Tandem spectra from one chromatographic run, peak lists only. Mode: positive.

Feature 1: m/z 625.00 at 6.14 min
114.092 39
240.176 31
244.206 25
252.176 44
254.192 45
256.207 46
258.222 32
315.116 33
455.353 100
456.355 29
473.363 42
506.357 77
530.299 75
530.801 37
563.304 61
607.330 93
608.334 25
619.437 24

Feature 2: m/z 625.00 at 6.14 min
114.092 24
240.175 23
244.207 15
252.175 23
254.191 29
256.207 27
258.223 21
266.192 16
437.341 26
455.352 100
456.356 31
457.365 14
473.363 44
506.357 38
530.299 43
530.800 21
563.305 34
607.330 44

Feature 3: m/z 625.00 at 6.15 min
114.092 21
240.176 19
244.206 13
252.175 17
254.191 29
256.206 23
258.222 20
437.342 26
455.352 100
456.356 32
457.365 16
473.363 43
506.357 22
530.297 27
530.801 14
563.304 22
607.331 35
619.435 14

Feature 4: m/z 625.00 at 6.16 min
114.092 25
240.175 26
244.206 16
252.175 21
254.192 35
256.206 27
258.222 27
266.192 15
437.341 26
455.352 100
456.356 28
457.366 19
473.363 42
530.299 22
563.304 20
607.331 45
608.334 14
619.439 31

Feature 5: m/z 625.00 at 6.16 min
114.092 40
240.175 45
242.191 26
244.206 26
252.175 33
254.191 58
256.206 44
258.222 47
266.191 25
270.222 24
437.341 29
455.352 100
456.357 29
473.363 38
563.306 27
607.330 85
619.440 77
620.444 26

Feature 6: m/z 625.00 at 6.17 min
114.092 43
135.081 23
240.175 38
242.192 29
244.206 24
252.174 29
254.192 55
256.206 43
258.223 47
266.191 27
270.221 25
437.343 21
455.352 54
563.307 25
607.331 73
608.335 21
619.441 100
620.445 31

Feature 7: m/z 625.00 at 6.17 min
114.092 46
123.081 22
135.081 27
201.048 21
240.175 36
242.192 33
244.206 25
252.176 30
254.191 58
256.206 44
258.222 51
266.191 31
270.221 28
279.095 23
455.352 26
607.330 67
619.441 100
620.444 31

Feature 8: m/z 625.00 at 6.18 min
91.055 30
114.092 62
123.081 32
135.082 36
240.176 44
242.191 44
244.206 35
252.175 36
254.192 87
256.207 60
258.222 79
266.192 44
270.222 38
279.096 30
315.115 40
607.330 98
619.441 100
620.445 32

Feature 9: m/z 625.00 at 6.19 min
91.054 34
114.092 53
115.055 29
123.081 32
135.081 31
240.175 39
242.192 34
244.206 28
252.175 36
254.192 81
256.206 56
258.222 70
266.192 47
270.222 40
315.115 44
329.136 55
607.331 100
619.441 51

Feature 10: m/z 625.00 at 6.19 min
91.055 30
114.092 37
115.055 26
128.063 27
240.176 27
242.193 25
252.175 27
254.191 58
256.206 40
258.222 52
265.108 23
266.193 37
270.222 31
315.116 29
329.137 100
461.144 33
552.312 31
607.331 66

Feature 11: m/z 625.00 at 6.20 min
91.055 22
114.092 20
115.055 17
128.063 18
242.192 15
252.175 18
254.192 29
256.206 20
258.222 29
265.108 15
266.192 20
270.222 17
329.137 100
330.140 17
461.144 24
552.311 26
563.305 15
607.331 27

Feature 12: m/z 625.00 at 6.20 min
91.055 17
114.092 12
115.055 12
128.063 15
141.070 11
155.086 12
252.175 12
254.192 17
256.206 12
258.223 19
265.109 12
266.192 13
329.137 100
330.140 18
461.143 17
552.312 20
563.304 14
607.330 13

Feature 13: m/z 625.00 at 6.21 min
91.055 16
115.055 11
128.063 13
141.071 10
152.062 9
155.086 10
254.191 12
256.207 9
258.222 13
265.108 9
266.192 10
270.222 10
329.137 100
330.140 17
381.132 10
461.142 13
552.312 15
563.304 11

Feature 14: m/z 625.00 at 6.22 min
91.055 14
114.092 8
115.055 10
128.063 12
141.071 8
155.086 11
254.191 11
256.207 8
258.222 11
266.191 8
270.222 11
329.137 100
330.140 18
381.133 11
461.143 13
552.310 10
563.304 10
607.331 9

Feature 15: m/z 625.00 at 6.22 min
91.055 14
114.092 9
115.055 10
128.063 11
141.070 7
152.063 7
155.086 9
254.191 12
256.206 8
258.222 13
266.192 9
270.222 14
329.136 100
330.140 18
381.132 10
461.142 14
563.304 9
607.330 11

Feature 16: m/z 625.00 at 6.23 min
91.055 13
114.092 10
115.055 9
128.062 11
141.070 8
152.062 8
155.086 10
254.191 15
256.207 11
258.222 15
266.192 10
270.222 20
329.136 100
330.140 18
381.132 9
461.142 16
563.304 9
607.330 13

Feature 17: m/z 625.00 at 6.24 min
91.055 15
114.092 13
115.055 10
123.081 9
128.063 12
155.086 9
252.175 9
254.191 24
256.206 13
258.222 20
266.192 15
270.222 30
329.137 100
330.140 18
461.142 21
563.304 12
607.330 15
619.440 16

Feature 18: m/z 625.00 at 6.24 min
91.055 19
114.092 26
123.081 15
128.062 15
238.159 21
252.174 15
254.191 42
256.207 23
258.222 36
266.191 26
270.222 49
279.095 15
329.136 100
330.140 18
461.142 42
563.301 22
607.329 31
619.440 34

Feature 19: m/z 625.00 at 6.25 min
91.055 31
114.092 48
207.067 31
238.159 49
242.192 28
252.175 37
254.191 72
256.207 42
258.222 78
265.109 39
266.192 53
270.222 81
329.137 88
461.143 100
563.305 50
607.330 88
609.344 31
619.440 48

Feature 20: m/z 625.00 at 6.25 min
114.092 35
207.066 28
222.128 24
238.159 43
242.191 24
252.175 27
254.191 52
256.206 31
258.222 59
265.108 36
266.192 35
270.222 52
329.137 26
461.142 84
563.304 42
607.329 100
608.336 29
609.343 26

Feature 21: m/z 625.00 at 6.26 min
114.092 31
207.066 29
222.128 29
238.159 31
242.192 24
252.175 29
254.191 52
256.207 28
258.222 63
265.108 42
266.191 34
270.222 44
461.143 75
563.305 39
574.324 28
607.330 100
608.334 29
609.343 26

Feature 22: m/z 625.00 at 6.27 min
114.092 36
152.108 41
207.067 34
222.128 39
252.175 36
254.191 79
256.207 34
258.222 71
265.108 45
266.191 40
268.208 27
270.222 51
461.143 82
563.305 51
574.324 49
607.331 100
608.336 30
609.342 27

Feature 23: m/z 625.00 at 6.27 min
114.092 39
152.108 72
207.066 31
222.128 37
252.176 42
254.191 100
256.207 32
258.222 69
265.108 37
266.192 47
268.207 35
270.222 52
292.189 33
461.142 66
485.180 50
563.304 42
574.324 59
607.330 73

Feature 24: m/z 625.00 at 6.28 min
114.092 34
124.112 33
152.108 75
222.128 31
252.176 45
254.191 100
256.207 34
258.223 69
266.191 41
268.207 46
270.222 50
292.189 37
329.138 34
461.143 48
485.180 93
563.304 29
574.324 52
607.332 42

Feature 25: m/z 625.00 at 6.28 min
91.055 18
114.092 24
152.108 42
252.176 27
254.192 63
256.207 22
258.222 48
266.192 33
268.207 34
270.222 35
292.189 20
329.138 28
461.143 27
485.179 100
486.183 22
571.180 28
574.326 24
607.328 20

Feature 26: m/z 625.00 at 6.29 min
91.054 17
114.092 19
152.107 21
207.066 15
252.176 17
254.192 53
256.207 17
258.223 45
265.109 16
266.192 29
268.207 30
270.223 34
329.137 28
353.229 24
461.144 25
485.179 100
486.183 24
571.179 34

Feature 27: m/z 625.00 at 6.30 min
91.055 21
114.092 23
149.024 21
207.066 24
242.191 26
254.191 57
256.206 21
258.222 59
265.107 22
266.191 39
268.206 48
270.221 47
329.137 35
353.229 46
461.144 32
485.179 100
486.183 24
571.180 41

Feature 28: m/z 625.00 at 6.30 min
114.092 36
135.081 33
149.024 36
207.067 43
242.192 44
254.191 65
258.223 84
265.108 35
266.192 52
268.207 100
270.222 71
329.138 37
349.199 32
353.230 85
461.144 45
485.179 81
571.179 38
607.330 34

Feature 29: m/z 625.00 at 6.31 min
91.055 26
114.092 28
149.024 34
207.065 43
242.192 41
254.191 53
258.222 79
265.108 40
266.192 50
268.206 100
270.222 63
291.157 25
349.198 29
353.230 84
397.127 26
461.143 38
485.178 29
607.331 43

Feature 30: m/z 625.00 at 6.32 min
114.092 29
135.081 31
149.024 37
207.065 42
242.192 40
254.191 60
258.222 97
265.108 47
266.191 50
268.207 88
270.222 69
291.157 28
349.199 31
353.230 100
369.195 28
461.144 37
566.307 30
607.330 58

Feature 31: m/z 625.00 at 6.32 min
114.091 27
135.082 29
149.024 26
201.050 26
207.066 30
242.192 28
254.191 64
258.222 100
265.108 33
266.192 45
268.207 56
270.222 64
353.229 96
369.195 30
380.183 45
461.143 25
596.336 30
607.329 69

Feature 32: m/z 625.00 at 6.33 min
135.081 26
201.051 21
207.066 21
254.191 61
258.222 98
265.108 25
266.192 42
268.207 29
269.093 29
270.222 53
353.230 100
354.233 22
369.197 36
380.184 71
381.190 24
560.251 24
596.337 31
607.331 52

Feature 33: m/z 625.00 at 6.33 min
91.054 20
135.080 23
252.175 24
254.191 64
258.222 92
266.191 41
269.093 54
270.222 51
353.230 100
354.233 21
369.195 39
380.184 95
381.190 29
515.229 32
557.294 21
560.251 43
596.337 34
607.330 47

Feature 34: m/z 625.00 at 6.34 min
135.081 19
149.024 21
252.175 23
254.191 54
258.222 73
266.192 38
269.093 67
270.222 45
353.229 73
369.196 25
380.184 100
381.190 28
515.230 41
557.295 19
560.251 58
561.254 19
596.337 22
607.330 33

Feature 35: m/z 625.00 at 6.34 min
121.029 23
135.081 20
149.024 43
207.066 18
252.175 27
254.191 44
258.222 57
266.192 37
269.093 63
270.223 40
353.230 43
380.184 100
381.188 24
493.170 25
515.230 37
560.252 53
561.255 19
607.330 30

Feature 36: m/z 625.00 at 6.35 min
121.029 47
149.024 100
207.066 34
252.175 32
254.191 42
258.222 50
265.108 23
266.191 38
269.093 53
270.222 42
353.229 25
380.184 88
381.187 22
395.073 37
493.169 37
515.230 31
560.251 42
607.330 24

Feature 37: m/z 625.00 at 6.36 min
121.029 42
149.024 100
151.033 10
207.066 31
252.175 17
254.191 25
258.223 29
265.108 14
266.191 20
269.093 19
270.222 25
380.184 40
395.074 56
396.078 11
493.169 27
515.231 12
560.252 17
607.330 14

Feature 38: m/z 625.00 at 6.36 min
121.029 36
149.024 100
150.027 8
151.033 20
207.066 30
236.144 8
252.175 12
254.191 21
258.222 22
265.108 12
266.190 14
269.094 7
270.222 20
380.184 17
395.074 71
396.077 13
493.170 21
607.329 11

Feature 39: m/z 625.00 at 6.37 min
121.029 38
149.024 100
151.033 39
207.066 31
233.112 9
236.143 11
252.175 10
254.191 21
258.222 24
265.108 12
266.191 14
270.222 22
353.228 9
380.185 10
395.074 64
396.077 13
493.168 18
607.329 14

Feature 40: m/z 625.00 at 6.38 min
114.092 11
121.029 37
149.023 100
151.033 73
207.066 30
233.111 16
236.144 22
252.177 12
254.191 30
258.222 35
265.107 12
266.191 20
270.222 33
272.237 14
353.229 16
395.074 54
493.170 19
607.329 24

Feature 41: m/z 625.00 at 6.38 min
121.029 29
149.024 77
151.033 100
207.066 25
222.128 19
233.112 21
236.144 38
252.176 17
254.191 45
258.222 53
266.192 28
268.207 18
270.222 46
272.238 18
353.229 23
395.074 28
493.171 17
607.331 37

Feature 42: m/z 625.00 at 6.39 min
114.091 28
123.081 24
149.024 37
151.033 95
222.128 38
236.144 100
237.147 29
252.175 27
254.191 74
258.222 93
266.192 50
268.207 32
270.222 89
272.238 30
293.173 24
455.225 45
493.169 31
607.331 61

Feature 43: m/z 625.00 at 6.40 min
114.092 22
135.081 22
151.033 38
221.121 21
222.128 25
236.144 100
237.146 27
252.175 27
254.192 64
258.222 79
265.107 24
266.192 41
268.207 23
270.222 77
272.237 37
455.223 68
493.169 46
607.330 40

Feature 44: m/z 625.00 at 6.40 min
114.092 23
135.081 25
221.120 21
222.127 20
236.144 100
237.146 26
252.175 32
254.191 62
258.222 77
265.108 29
266.192 35
270.222 79
272.238 58
279.095 19
455.223 76
456.227 20
493.168 63
607.329 31

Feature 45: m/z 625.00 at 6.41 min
91.055 21
114.092 28
135.081 28
201.048 21
207.066 23
236.144 99
237.148 25
252.175 37
254.191 63
258.222 88
265.108 42
266.192 47
270.222 93
272.238 100
273.240 22
455.223 72
493.169 95
607.328 24

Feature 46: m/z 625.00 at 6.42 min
114.092 21
123.081 19
135.081 23
207.066 19
236.144 64
252.175 29
254.191 49
258.222 70
265.108 36
266.191 37
270.222 73
272.238 100
273.241 20
353.231 17
455.225 31
493.170 84
494.173 18
607.330 18

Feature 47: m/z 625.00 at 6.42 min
114.092 22
123.080 17
135.081 24
207.066 20
236.144 46
252.175 25
254.191 49
256.206 16
258.222 76
265.108 38
266.191 39
268.207 18
270.223 81
272.238 100
273.240 23
279.094 18
493.169 78
607.328 19

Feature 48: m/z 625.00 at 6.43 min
114.092 23
123.081 21
135.081 25
207.066 22
236.143 32
252.174 23
254.191 59
256.206 20
258.222 89
265.107 38
266.192 58
268.207 20
270.222 92
272.237 100
273.239 25
279.094 18
493.170 77
607.328 20

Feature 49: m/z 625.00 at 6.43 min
114.092 28
123.081 24
135.081 27
236.144 27
252.174 25
254.191 69
256.206 21
258.222 100
265.107 32
266.191 75
268.207 26
270.222 98
272.238 88
273.238 29
279.094 23
293.173 23
493.169 55
601.320 37

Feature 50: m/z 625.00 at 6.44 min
114.092 26
123.081 26
135.081 26
201.046 21
240.175 24
252.175 27
254.191 63
258.222 100
265.108 23
266.191 72
268.206 26
270.221 94
272.237 60
273.236 22
279.094 22
293.171 21
493.169 34
601.319 43

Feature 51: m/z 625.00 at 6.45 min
91.055 20
114.092 23
123.081 22
135.081 22
240.175 27
252.175 25
254.191 56
256.206 20
258.222 100
265.108 21
266.191 61
268.206 25
270.222 88
272.237 40
279.096 20
282.223 20
493.170 23
601.320 36

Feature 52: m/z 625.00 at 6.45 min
114.092 23
123.081 24
135.081 26
201.047 22
240.175 31
252.174 25
254.191 55
258.222 100
259.225 20
266.191 57
268.206 33
270.222 90
272.238 34
279.094 21
282.223 22
493.169 22
552.246 21
601.320 25

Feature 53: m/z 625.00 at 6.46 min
114.092 23
123.081 23
135.081 22
149.023 21
240.175 27
252.175 27
254.190 61
256.206 21
258.222 100
266.191 53
268.205 40
270.222 92
272.237 30
279.095 23
282.222 21
437.340 33
493.169 28
552.244 23

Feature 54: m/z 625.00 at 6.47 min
114.092 22
123.081 24
149.024 22
182.117 23
201.048 22
240.175 22
252.175 24
254.191 69
258.222 98
265.109 21
266.192 51
268.206 42
270.222 100
272.237 32
279.095 25
437.341 31
493.169 29
552.246 24

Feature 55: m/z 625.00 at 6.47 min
114.092 23
123.081 23
135.081 21
182.117 26
201.047 20
252.175 24
254.191 76
258.222 92
266.191 51
268.207 48
270.222 100
271.225 20
272.237 29
279.096 22
303.204 21
437.341 24
493.169 32
571.179 29

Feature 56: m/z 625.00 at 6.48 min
91.054 21
114.092 22
123.081 24
128.062 20
182.118 23
207.066 21
252.175 21
254.191 82
258.223 95
266.191 50
268.206 42
270.222 100
271.225 21
272.238 35
279.094 21
329.137 46
493.168 23
571.180 48

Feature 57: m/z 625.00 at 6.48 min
91.055 27
114.092 18
115.055 22
123.081 22
128.063 24
135.081 19
207.066 24
254.191 73
258.222 90
266.192 48
268.207 38
270.222 95
271.224 19
272.237 31
329.137 100
455.225 28
569.128 20
571.178 46

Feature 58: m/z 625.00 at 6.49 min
91.054 20
105.034 13
115.055 16
128.063 19
141.070 14
155.085 15
207.066 13
254.191 43
258.222 48
266.191 27
268.207 19
270.222 54
272.237 20
329.136 100
330.140 19
455.225 43
569.127 14
571.179 20

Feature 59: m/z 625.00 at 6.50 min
91.055 17
105.034 14
115.055 13
128.062 16
141.071 11
149.024 12
152.063 12
155.086 15
207.066 12
254.191 28
258.222 29
266.191 16
269.093 14
270.222 35
272.238 14
329.137 100
330.140 18
455.226 48

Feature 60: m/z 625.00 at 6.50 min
91.055 14
105.034 15
115.055 12
128.063 14
149.024 12
155.086 12
254.191 20
258.223 24
266.191 12
269.093 25
270.222 27
272.238 13
329.136 100
330.140 18
455.225 42
461.142 12
515.230 13
560.252 15

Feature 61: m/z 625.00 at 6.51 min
91.055 13
105.034 16
128.062 13
149.024 13
155.085 12
254.190 16
258.222 21
265.108 12
269.092 38
270.222 27
272.237 13
313.105 16
329.136 100
330.139 17
455.225 28
461.142 15
515.229 20
560.251 22

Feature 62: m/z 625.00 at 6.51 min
91.055 13
105.034 17
128.062 11
149.023 12
254.191 15
258.222 18
265.108 12
266.191 13
269.093 41
270.222 27
272.238 12
313.105 21
329.136 100
330.140 18
455.225 15
461.142 17
515.230 21
560.251 25

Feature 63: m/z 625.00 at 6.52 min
91.054 13
105.034 19
128.062 11
149.024 11
207.065 10
254.191 17
258.222 19
265.108 13
266.191 13
269.092 34
270.222 27
272.237 11
313.105 30
329.136 100
330.140 18
461.142 17
515.230 19
560.250 22

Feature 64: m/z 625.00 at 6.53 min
91.055 15
105.034 24
128.062 13
207.066 13
254.191 21
258.222 25
265.108 17
266.191 17
269.093 28
270.222 33
272.237 14
280.206 21
313.105 41
329.136 100
330.140 18
461.142 21
515.229 15
560.250 16

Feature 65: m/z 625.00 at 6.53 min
91.054 19
105.034 29
128.062 14
149.024 19
173.060 14
207.066 21
254.191 31
258.222 39
265.108 30
266.191 23
269.092 20
270.222 48
272.237 21
280.207 66
313.106 58
329.136 100
330.140 17
461.142 44

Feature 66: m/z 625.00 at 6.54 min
91.054 14
105.034 18
149.024 23
207.066 27
252.175 12
254.191 30
258.221 38
265.108 42
266.191 21
268.206 16
270.222 47
272.237 22
280.206 100
281.209 22
313.105 41
329.136 49
461.142 68
462.146 13

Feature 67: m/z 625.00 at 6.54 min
135.081 13
149.023 28
207.066 35
252.175 14
254.190 28
258.222 37
265.108 54
266.191 21
268.207 19
270.222 46
272.237 22
280.206 100
281.210 23
282.221 13
313.105 21
329.137 20
461.142 94
462.145 19

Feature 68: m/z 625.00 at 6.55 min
114.092 10
135.081 12
149.024 25
207.066 33
252.175 13
254.190 24
256.206 10
258.222 29
265.107 56
266.192 17
268.207 20
270.222 37
272.237 20
280.206 66
281.210 14
282.220 10
461.142 100
462.145 21

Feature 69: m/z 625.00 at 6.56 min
114.091 9
135.081 12
149.024 23
207.065 30
252.174 12
254.191 21
258.222 25
265.108 54
266.191 18
268.207 20
270.222 33
272.237 19
280.206 38
282.221 9
284.237 9
373.220 10
461.143 100
462.146 21

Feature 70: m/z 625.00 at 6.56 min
114.092 11
123.081 9
135.081 14
149.024 24
207.065 32
252.175 10
254.191 22
258.222 26
265.108 57
266.192 22
268.206 26
270.222 37
272.237 21
280.206 24
284.237 11
373.219 15
461.142 100
462.147 22

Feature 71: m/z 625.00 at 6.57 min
114.092 13
135.081 18
149.024 27
207.066 39
254.192 27
258.222 30
265.108 56
266.191 29
268.206 29
270.222 41
272.238 27
280.206 18
282.222 12
284.237 15
373.219 20
461.142 100
462.146 21
569.127 19

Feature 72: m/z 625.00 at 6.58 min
114.092 14
135.081 18
149.024 28
207.066 40
254.191 26
258.222 32
265.108 58
266.192 32
268.206 28
270.222 43
272.237 30
280.205 14
282.222 18
284.237 18
373.220 26
461.142 100
462.145 19
569.127 24

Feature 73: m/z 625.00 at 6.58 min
114.092 15
135.081 14
149.023 29
172.170 13
207.065 38
254.192 28
258.222 30
265.107 60
266.191 29
268.207 25
270.222 40
272.238 29
282.222 33
284.237 19
373.220 29
461.142 100
462.146 22
569.127 20

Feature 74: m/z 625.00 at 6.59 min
114.092 12
149.024 25
172.170 12
207.066 35
254.192 23
258.223 24
265.108 57
266.191 25
268.206 18
270.222 34
272.237 23
282.222 64
283.226 14
284.235 17
373.220 27
461.142 100
462.146 21
620.424 16

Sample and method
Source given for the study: cover crops
Sample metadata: material: root exudate; setting: hydroponic; method: UPLC T3 column, positive mode, Q-TOF DIA
Project: CoverCrop RootExudates LCMS/MS DIA
Keywords: cover crops, root exudates
